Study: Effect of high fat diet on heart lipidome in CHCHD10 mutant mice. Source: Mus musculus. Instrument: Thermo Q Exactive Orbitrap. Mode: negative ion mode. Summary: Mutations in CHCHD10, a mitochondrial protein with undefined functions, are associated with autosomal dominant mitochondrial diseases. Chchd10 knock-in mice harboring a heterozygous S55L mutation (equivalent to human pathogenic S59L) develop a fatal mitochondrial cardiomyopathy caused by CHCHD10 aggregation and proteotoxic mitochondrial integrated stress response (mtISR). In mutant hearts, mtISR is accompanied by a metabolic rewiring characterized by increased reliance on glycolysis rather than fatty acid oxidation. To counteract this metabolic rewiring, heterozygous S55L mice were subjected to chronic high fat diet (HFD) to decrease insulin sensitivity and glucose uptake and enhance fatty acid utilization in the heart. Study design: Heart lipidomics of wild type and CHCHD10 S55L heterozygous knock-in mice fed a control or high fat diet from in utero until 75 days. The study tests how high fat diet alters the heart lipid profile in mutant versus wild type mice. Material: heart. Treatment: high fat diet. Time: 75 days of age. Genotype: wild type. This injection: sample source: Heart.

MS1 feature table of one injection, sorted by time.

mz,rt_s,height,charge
747.517,1171,1.9e5,-
850.559,1171,1.7e5,-
764.525,1171,1.3e5,1
886.553,1171,1.3e5,-
852.578,1171,1.2e5,-
762.508,1171,1.1e5,-
846.561,1171,1.0e5,-
633.885,1171,6.4e4,-
858.528,1172,1.4e5,-
890.592,1172,1.3e5,-
865.579,1172,1.1e5,-
1567.089,1172,1.0e5,-
773.533,1172,8.9e4,-
689.008,1172,5.5e4,-
1526.094,1174,3.2e5,1
894.623,1174,3.2e5,1
1518.091,1174,2.3e5,1
297.153,1174,1.6e5,-
937.481,1174,1.4e5,-
473.282,1174,1.4e5,-
1494.092,1174,1.3e5,1
1223.687,1174,1.2e5,1
681.531,1174,8.9e4,-
760.587,1174,8.1e4,-
746.549,1175,5.5e5,1
803.579,1175,3.0e5,-
1581.166,1175,2.7e5,-
1186.851,1175,2.3e5,-
880.502,1175,1.6e5,1
1238.647,1175,1.3e5,1
886.520,1175,1.3e5,-
296.688,1175,1.1e5,-
736.571,1176,5.6e5,1
845.550,1176,4.6e5,-
813.540,1176,4.5e5,1
1525.082,1176,1.6e5,-
296.437,1176,1.4e5,-
937.629,1176,1.1e5,-
848.517,1176,8.1e4,-
874.578,1177,6.2e5,1
